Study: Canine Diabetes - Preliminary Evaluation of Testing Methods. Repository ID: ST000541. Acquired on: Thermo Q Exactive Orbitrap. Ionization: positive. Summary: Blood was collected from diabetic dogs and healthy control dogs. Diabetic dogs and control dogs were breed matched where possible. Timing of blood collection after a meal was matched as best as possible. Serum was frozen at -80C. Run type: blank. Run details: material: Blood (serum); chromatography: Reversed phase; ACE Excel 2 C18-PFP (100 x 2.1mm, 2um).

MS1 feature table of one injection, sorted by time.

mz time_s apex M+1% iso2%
123.5542 452 8.7e4 - -
102.0609 453 2.0e5 - -
151.0863 453 1.0e5 - -
230.1493 453 1.8e5 - -
99.0138 453 3.1e5 - -
82.0221 454 4.8e5 - -
173.0298 454 4.6e5 7 -
131.1065 454 2.5e5 - -
166.1434 454 2.0e5 - -
90.5068 454 1.6e5 - -
73.5316 454 1.2e5 - -
213.1083 454 9.6e4 31 -
146.0597 454 1.1e5 - -
82.0191 454 9.1e4 - -
127.1115 455 8.7e4 - -
83.5169 455 2.0e5 - -
88.5090 455 9.8e4 - -
73.0648 456 2.5e5 4 -
73.5316 456 1.0e5 - -
91.5237 456 1.8e5 - -
169.0856 456 2.3e5 8 -
82.0221 457 4.6e5 - -
264.1414 457 2.2e5 19 -
195.0990 457 1.1e5 - -
73.5316 457 8.6e4 - -
90.5051 457 1.4e5 - -
79.0178 458 6.1e5 - -
83.5169 458 2.0e5 - -
141.0711 458 1.1e5 - -
162.1102 458 5.9e5 9 -
132.0772 458 5.5e5 - -
190.0827 458 5.5e5 - -
164.5615 458 3.4e5 24 -
147.0662 458 3.3e5 - -
153.0534 458 1.5e5 23 -
119.0713 458 1.4e5 - -
415.2234 458 1.4e5 - -
246.0716 458 1.3e5 - -
146.0908 458 9.8e4 - -
75.0298 458 9.2e4 - -
292.0674 458 3.8e5 26 -
134.0930 458 2.6e5 - -
313.1611 458 1.9e5 11 -
117.0566 458 1.5e5 - -
108.5364 458 1.3e5 - -
147.0995 458 1.3e5 - -
358.2061 458 1.1e5 - -
220.1154 458 6.5e5 17 -
163.0942 458 3.0e5 12 -
144.0482 458 1.3e5 - -
224.1101 458 1.1e5 - -
95.0437 459 1.9e5 - -
113.0354 459 1.8e5 - -
156.0418 459 1.8e5 - -
82.0221 459 5.2e5 - -
91.0242 459 3.1e5 - -
83.5168 459 1.8e5 - -
215.1248 460 3.0e5 10 -
102.0063 460 2.0e5 - -
125.0595 460 1.4e5 - -
90.5030 460 1.1e5 - -
82.0191 460 9.9e4 - -
73.5316 460 1.1e5 - -
193.1430 460 1.1e5 - -
77.9985 460 1.8e5 - -
90.5485 460 1.2e5 - -
124.0755 461 2.8e5 - -
264.1416 461 2.0e5 17 -
388.2530 462 6.0e5 18 -
146.1537 462 1.7e5 6 -
393.2084 462 1.4e5 18 -
371.2266 462 9.9e4 12 -
83.5169 462 2.0e5 - -
139.1114 462 1.0e5 - -
292.1475 462 2.9e5 20 -
88.0232 462 1.6e5 - -
82.0221 463 5.6e5 - -
102.0067 463 2.3e5 - -
73.5316 463 1.4e5 - -
83.5168 464 2.0e5 - -
243.1822 464 1.6e5 38 -
82.0191 464 1.2e5 - -
90.5486 464 1.2e5 - -
88.5090 464 8.8e4 - -
97.9913 464 5.6e5 - -
111.1166 464 5.1e5 9 -
82.0221 465 5.0e5 - -
79.0178 465 4.9e5 - -
91.5237 465 1.8e5 - -
83.5168 466 2.0e5 - -
79.0178 466 4.9e5 - -
95.0437 466 1.9e5 - -
90.5065 467 1.6e5 - -
253.1403 467 1.3e5 - -
90.5027 467 1.1e5 - -
138.5543 467 1.1e5 - -
73.5316 467 1.0e5 - -
77.9985 467 1.7e5 - -
90.5485 467 1.2e5 - -
232.1153 468 1.4e5 18 -
82.0221 468 5.6e5 - -
99.0138 468 3.2e5 - -
95.0438 468 2.3e5 - -
83.5169 468 2.0e5 - -
158.0961 468 6.6e5 13 -
90.5064 468 1.4e5 - -
155.1539 469 2.7e5 - -
402.2326 469 9.4e4 22 -
82.0221 469 5.2e5 - -
90.5064 469 1.4e5 - -
102.0075 469 2.3e5 - -
83.5168 470 2.1e5 - -
130.5088 470 1.8e5 - -
147.0306 470 1.8e5 - -
127.0753 470 1.6e5 - -
79.0178 470 4.8e5 - -
90.5484 470 1.2e5 - -
119.0008 470 9.7e4 - -
90.0086 470 8.9e4 - -
437.2350 471 9.2e4 - -
432.2794 471 4.3e5 23 -
90.5064 471 1.5e5 - -
141.0438 471 2.0e5 - -
267.1195 471 2.2e5 13 -
102.0059 471 2.1e5 - -
83.5169 471 2.1e5 - -
73.5316 471 1.2e5 - -
90.5024 471 1.1e5 - -
143.0700 472 9.5e4 - -
82.0221 472 5.8e5 - -
209.0780 472 3.0e5 10 -
169.0856 472 2.5e5 12 -
204.1224 472 1.5e5 - -
77.9985 472 1.8e5 - -
79.0178 472 4.5e5 - -
168.5618 472 2.8e5 15 -
159.5563 472 1.5e5 - -
183.1011 473 1.1e5 12 -
255.9433 473 1.2e5 - -
197.0997 473 1.1e5 - -
207.1078 473 1.1e5 32 -
114.0733 474 1.1e5 - -
73.5316 474 1.1e5 - -
95.0438 474 1.9e5 - -
102.1413 474 8.8e4 - -
82.0187 474 9.9e4 - -
101.9250 474 9.1e4 - -
77.9985 474 1.5e5 - -
82.0221 475 5.8e5 - -
220.1154 475 4.4e5 16 -
99.0138 475 3.0e5 - -
102.0067 476 2.4e5 - -
90.5068 476 1.6e5 - -
83.5168 476 1.9e5 - -
92.5222 476 6.1e5 - -
102.0065 477 2.4e5 - -
79.0178 478 4.3e5 - -
77.9986 478 1.5e5 - -
88.5090 478 8.7e4 - -
82.0221 478 5.8e5 - -
267.1197 478 1.9e5 14 -
73.5316 478 1.2e5 - -
90.5484 478 1.2e5 - -
337.0883 478 1.2e5 21 -
476.3058 479 3.2e5 21 -
77.9985 479 1.6e5 - -
83.5169 479 2.1e5 - -
82.0220 479 6.2e5 - -
79.0178 479 4.0e5 - -
82.0191 479 1.1e5 - -
77.9985 480 1.7e5 - -
136.1118 480 1.6e5 - -
90.5498 480 1.0e5 - -
83.5169 480 2.1e5 - -
90.5066 480 1.4e5 - -
171.9925 481 5.9e5 - -
155.1175 481 4.3e5 8 -
99.0138 481 3.1e5 - -
227.1272 481 1.0e5 - -
199.0939 481 8.8e4 - -
79.0178 481 4.1e5 - -
82.0191 482 1.1e5 - -
197.0780 482 2.9e5 9 -
99.0442 482 1.1e5 - -
239.0883 482 1.1e5 - -
90.5067 482 1.6e5 - -
77.9985 482 1.6e5 - -
88.5089 482 9.5e4 - -
144.0203 483 1.7e5 - -
73.5316 483 1.2e5 - -
201.0985 483 9.2e4 - -
82.0221 483 6.0e5 - -
79.0178 483 4.7e5 - -
167.0327 483 2.1e5 6 -
164.5336 483 9.5e4 - -
149.0230 483 4.5e5 12 -
90.5065 483 1.7e5 - -
129.0909 484 1.0e5 - -
73.5316 484 1.3e5 - -
83.5169 484 2.2e5 - -
82.0221 484 5.7e5 - -
253.1403 484 1.2e5 - -
90.5066 485 1.6e5 - -
77.9985 485 1.6e5 - -
269.1352 485 1.4e5 16 -
271.1145 485 1.2e5 - -
102.0065 485 2.4e5 - -
75.0297 485 1.3e5 - -
520.3319 486 1.8e5 26 -
199.9871 486 6.5e5 - -
127.1115 486 1.3e5 - -
79.0178 486 4.6e5 - -
174.1101 486 4.4e5 - -
176.1259 486 2.5e5 12 -
170.5612 486 2.1e5 21 -
145.0849 486 1.0e5 - -
82.0190 486 9.7e4 - -
253.1040 486 9.3e4 - -
191.0746 486 9.1e4 - -
243.1203 486 6.2e5 17 -
329.1561 486 2.4e5 18 -
109.1013 486 1.1e5 - -
297.1299 486 8.6e4 - -
171.0882 486 2.8e5 - -
83.5169 486 2.0e5 - -
73.5316 486 1.2e5 - -
281.1353 487 1.1e5 - -
77.9985 487 1.3e5 - -
125.0960 487 1.0e5 - -
79.0178 487 3.8e5 - -
84.9595 487 2.2e5 - -
330.2027 487 1.1e5 - -
95.0438 488 2.3e5 - -
73.5316 488 1.2e5 - -
90.0085 488 8.6e4 - -
82.0221 488 5.7e5 - -
83.5168 488 2.0e5 - -
90.5067 488 1.6e5 - -
166.0859 489 5.3e5 10 -
82.0221 489 6.0e5 - -
191.0675 489 1.2e5 - -
169.0855 489 4.2e5 - -
283.1145 489 1.1e5 - -
82.0191 489 1.0e5 - -
88.5090 489 9.9e4 - -
79.0178 490 4.0e5 - -
90.5065 491 1.4e5 - -
73.5316 491 1.1e5 - -
296.1313 491 2.6e5 23 -
95.0437 491 2.0e5 - -
267.1195 491 2.0e5 15 -
88.0756 492 2.4e5 - -
564.3577 492 1.3e5 29 -
73.5316 492 1.3e5 - -
82.0221 492 5.8e5 - -
329.1560 493 1.1e5 - -
211.0936 493 3.1e5 11 -
83.5168 493 2.2e5 - -
79.0178 493 3.7e5 - -
269.1351 493 2.0e5 20 -
210.1095 493 1.0e5 - -
188.1276 493 3.4e5 9 -
170.1171 493 3.1e5 12 -
102.1415 493 8.8e4 - -
82.0221 494 5.9e5 - -
95.0437 494 2.0e5 - -
101.9251 494 9.4e4 - -
77.9985 494 1.7e5 - -
73.5316 494 1.4e5 - -
90.5066 494 1.7e5 - -
120.0554 494 9.2e4 - -
109.0416 495 2.3e5 - -
82.0221 495 6.1e5 - -
90.5068 495 1.9e5 - -
79.0178 496 4.1e5 - -
95.0437 496 2.1e5 - -
90.5498 496 1.0e5 - -
82.5184 496 9.1e4 - -
168.0651 496 1.1e5 - -
295.1142 496 1.0e5 12 -
265.1039 496 1.5e5 8 -
202.1439 496 1.4e5 - -
79.0178 496 3.6e5 - -
95.0437 497 2.1e5 - -
83.5168 498 2.1e5 - -
109.0416 498 2.1e5 - -
102.0075 498 2.4e5 - -
77.9985 498 1.4e5 - -
79.0178 498 3.5e5 - -
95.0437 498 2.2e5 - -
82.0220 499 5.9e5 - -
192.1013 499 2.7e5 14 -
88.5090 499 1.1e5 - -
82.0220 499 5.7e5 - -
77.9985 499 1.7e5 - -
79.0178 500 3.5e5 - -
231.1222 500 1.1e5 - -
271.1145 500 3.5e5 11 -
73.5316 500 1.4e5 - -
137.1322 500 1.8e5 - -
79.0178 500 3.7e5 - -
73.5316 501 1.1e5 - -
77.9985 501 1.5e5 - -
269.1354 501 1.1e5 12 -
234.1310 501 4.4e5 22 -
309.1299 501 9.9e4 - -
79.0178 502 3.6e5 - -
77.9985 502 1.2e5 - -
95.0438 502 2.1e5 - -
180.0804 502 1.7e5 - -
151.1114 502 1.2e5 - -
169.1219 502 1.6e5 19 -
150.1275 503 1.5e5 - -
195.1182 503 1.0e5 - -
209.1143 503 3.8e5 13 -
265.1041 503 9.5e4 - -
79.0178 503 3.6e5 - -
235.0933 503 1.1e5 - -
97.5337 503 9.4e4 - -
168.1092 503 1.5e5 33 -
290.1590 503 1.2e5 11 -
172.1328 504 5.4e5 - -
77.9985 504 1.5e5 - -
295.1145 504 3.2e5 - -
73.5316 504 1.3e5 - -
79.0178 504 3.5e5 - -
152.9468 504 1.1e5 - -
273.1665 504 3.5e5 13 -
251.1846 504 2.7e5 16 -
95.0438 504 2.3e5 - -
170.0820 505 5.1e5 - -
169.0757 505 1.7e5 - -
82.0191 505 1.1e5 - -
88.5090 505 9.0e4 - -
146.4993 505 9.7e4 - -
271.1147 506 3.6e5 12 -
255.1197 506 9.2e4 - -
133.0647 506 6.1e5 - -
154.9899 506 5.0e5 - -
153.5778 506 3.7e5 17 -
102.0067 506 3.0e5 - -
142.0699 506 1.5e5 - -
90.0086 506 1.0e5 - -
77.9985 506 1.6e5 - -
270.1005 506 1.1e5 - -
133.5663 506 8.7e4 - -
128.1069 507 1.1e5 - -
164.1430 507 1.0e5 - -
357.2348 507 1.1e5 37 -
79.0178 507 3.7e5 - -
102.0624 507 2.1e5 - -
73.5316 507 1.4e5 - -
82.0221 508 6.0e5 - -
91.5045 508 9.6e4 - -
90.5068 508 1.8e5 - -
90.5498 508 9.0e4 - -
102.1408 509 9.9e4 - -
83.5169 509 2.1e5 - -
101.9254 509 1.1e5 - -
229.1406 509 2.3e5 6 -
207.1587 509 2.5e5 12 -
90.5064 510 1.5e5 - -
155.0363 510 9.5e4 - -
459.2557 510 2.7e5 27 -
213.0177 510 4.7e5 - -
175.0129 510 1.6e5 - -
405.0806 510 1.3e5 - -
129.5094 510 9.7e4 - -
285.5210 510 8.6e4 - -
256.0784 510 6.2e5 11 -
228.9901 510 2.8e5 - -
74.0235 510 2.7e5 - -
141.5319 510 2.7e5 - -
318.0488 510 2.4e5 13 -
257.0074 510 2.3e5 - -
254.0442 510 1.9e5 - -
158.5260 510 1.7e5 - -
305.0290 510 1.6e5 - -
197.5093 510 1.1e5 32 -
136.5311 510 8.8e4 - -
170.0339 511 6.0e5 11 -
505.1334 511 2.2e5 21 -
385.2187 511 2.0e5 23 -
83.5169 511 1.9e5 - -
329.0420 511 1.9e5 19 15
221.9984 511 1.5e5 - -
148.0392 511 1.3e5 - -
354.0964 511 1.2e5 - -
139.0750 511 1.0e5 - -
130.0241 511 1.0e5 - -
278.0602 511 9.8e4 - -
153.0179 511 9.6e4 - -
313.0698 511 4.0e5 13 -
138.5145 511 2.0e5 - -
116.0181 511 1.8e5 - -
278.1591 511 1.5e5 - -
359.0752 511 1.2e5 - -
329.1561 511 1.2e5 - -
140.0102 511 9.1e4 - -
298.0340 511 9.1e4 - -
